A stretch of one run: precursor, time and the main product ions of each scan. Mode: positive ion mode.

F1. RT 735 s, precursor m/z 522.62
m/z (Th): 522.82 522.60 522.51 522.37 520.59 520.55 520.43 520.33 519.26 494.55 468.53 464.53 457.94 456.85 453.84 435.02 395.64 388.94 385.18 382.28 321.86 302.17 296.86 284.32 282.31 271.33 270.32 268.29 255.29 242.93 228.23 227.26 226.95 216.93 204.12 184.89
rel_int: 2 100 4 2 6 3 2 2 2 2 2 2 2 2 2 2 2 2 3 2 2 2 2 2 2 2 4 2 2 2 2 2 2 2 2 2

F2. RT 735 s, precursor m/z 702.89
m/z (Th): 699.49 698.98 663.47 641.63 641.55 635.89 634.88 600.86 596.09 568.88 566.89 533.35 526.35 499.89 498.90 494.56 432.91 431.92 430.91 402.23 397.90 379.15 362.93 327.08 296.93 294.94 229.01 227.95 226.95 225.93 217.60 199.13 162.01 158.96 153.41 53.96
rel_int: 4 4 4 4 4 4 8 4 4 4 12 4 4 4 21 9 4 10 60 4 4 5 30 4 5 12 4 4 100 4 5 5 4 30 5 4

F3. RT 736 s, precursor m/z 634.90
m/z (Th): 634.53 632.48 631.56 631.49 622.20 593.34 587.35 566.89 499.36 498.91 431.92 430.92 405.26 373.21 362.93 362.76 301.00 296.96 294.94 276.26 259.08 228.96 226.95 214.16 189.03 164.03 162.57 160.97 159.97 158.96 152.07 148.96 140.34 99.35 78.34 72.44
rel_int: 6 9 6 6 8 6 6 14 7 15 11 45 8 6 76 7 6 6 10 6 6 8 100 10 7 6 7 6 11 67 7 6 6 6 7 8

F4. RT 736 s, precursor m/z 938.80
m/z (Th): 936.87 935.72 933.53 915.51 838.85 802.81 775.39 738.51 703.89 702.93 702.86 685.42 635.87 634.88 626.91 566.89 525.42 516.37 495.12 494.56 489.34 476.35 430.91 425.51 362.93 352.90 294.94 284.28 277.17 227.96 226.95 191.10 175.13 158.96 128.20 55.47
rel_int: 8 8 8 9 11 18 8 8 10 10 12 8 8 12 10 13 9 8 11 18 8 9 16 8 27 8 8 10 14 8 100 9 8 14 8 11

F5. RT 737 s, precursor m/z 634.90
m/z (Th): 634.87 632.87 632.67 631.49 631.44 599.37 566.88 565.18 535.37 498.90 496.92 493.55 456.85 440.15 430.91 418.95 389.85 362.93 346.36 311.20 301.90 294.94 282.32 273.17 265.96 248.48 228.96 227.96 227.26 226.95 212.30 158.97 109.56 90.98 88.41 79.21
rel_int: 11 10 8 7 7 10 15 7 8 15 7 9 7 7 100 7 7 73 9 7 9 13 10 7 7 9 7 7 6 88 9 54 7 7 8 8

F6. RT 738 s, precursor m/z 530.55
m/z (Th): 530.53 530.39 528.51 514.79 512.35 498.90 495.32 478.55 463.12 461.37 430.91 416.75 408.92 393.21 362.93 330.32 329.24 307.18 259.93 226.95 190.70 158.97 144.32 142.34 140.06 122.94 90.66 68.31
rel_int: 100 5 5 5 8 4 6 5 5 7 14 6 5 5 16 7 5 5 6 23 7 10 5 8 6 5 5 7

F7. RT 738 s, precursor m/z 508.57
m/z (Th): 508.89 508.77 508.54 508.48 508.27 506.71 506.56 505.33 502.22 478.52 471.36 469.38 455.49 440.15 439.15 387.92 372.97 371.83 371.16 331.20 301.17 296.33 285.30 271.32 270.33 267.99 260.79 258.26 257.26 256.26 254.28 249.14 245.03 226.95 146.12 102.09
rel_int: 2 2 100 4 2 2 4 3 2 3 3 3 3 3 2 3 2 3 2 3 2 2 2 4 3 3 3 2 4 12 2 2 3 5 3 3

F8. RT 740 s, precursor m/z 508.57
m/z (Th): 508.68 508.55 508.32 506.60 504.86 503.15 493.84 492.98 492.58 492.51 480.18 467.37 440.95 439.16 434.97 378.89 371.16 363.81 361.78 298.31 284.30 282.31 268.30 257.27 256.26 255.17 242.28 239.84 226.96 226.79 224.25 203.18 192.35 158.97 139.11 109.25
rel_int: 2 100 3 2 2 2 2 2 3 2 3 2 2 4 2 2 2 2 3 3 5 2 3 7 11 3 3 3 3 2 2 2 3 3 3 3

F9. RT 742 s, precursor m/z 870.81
m/z (Th): 870.74 870.50 868.64 840.83 803.49 800.86 769.70 768.51 760.80 705.35 703.87 702.86 692.86 634.86 588.11 585.47 569.02 566.88 555.31 505.34 498.91 485.95 466.53 430.92 409.23 364.93 362.93 294.94 277.18 277.14 256.96 226.95 167.79 158.96 118.58 96.08
rel_int: 9 10 11 9 9 10 12 11 9 10 13 13 10 16 9 10 9 30 11 11 18 9 9 28 11 9 38 16 10 9 10 100 9 26 9 11

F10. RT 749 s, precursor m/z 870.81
m/z (Th): 867.64 867.56 838.93 838.84 786.67 772.60 769.61 734.24 707.45 702.87 634.87 615.35 585.46 567.85 566.88 524.83 517.31 498.95 498.90 495.55 458.73 431.92 430.91 397.78 362.93 361.38 360.33 317.93 301.00 295.18 294.93 290.09 243.95 226.95 162.55 158.96
rel_int: 8 13 9 13 9 8 8 8 8 9 15 8 9 8 12 10 9 9 12 8 9 9 24 12 26 8 8 7 8 10 9 8 9 100 10 14

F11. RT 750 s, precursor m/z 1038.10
m/z (Th): 1038.07 974.95 906.83 898.81 839.84 771.84 770.84 702.88 656.45 634.87 567.90 566.89 548.34 532.54 531.53 531.48 530.52 507.14 498.90 493.15 452.53 447.90 440.16 430.91 427.28 407.86 362.93 352.90 294.94 292.96 258.23 228.98 227.96 226.95 121.11 90.98
rel_int: 9 8 10 8 14 11 16 9 8 23 8 12 10 15 60 8 100 8 11 8 8 9 8 58 9 8 29 14 13 9 8 9 8 82 9 8

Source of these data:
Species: Cyanobacteria
Acquired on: maXis
Preparation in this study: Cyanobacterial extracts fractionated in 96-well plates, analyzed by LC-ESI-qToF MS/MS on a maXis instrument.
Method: LC-ESI-qToF MS/MS, maXis
Data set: Cyanobacteria
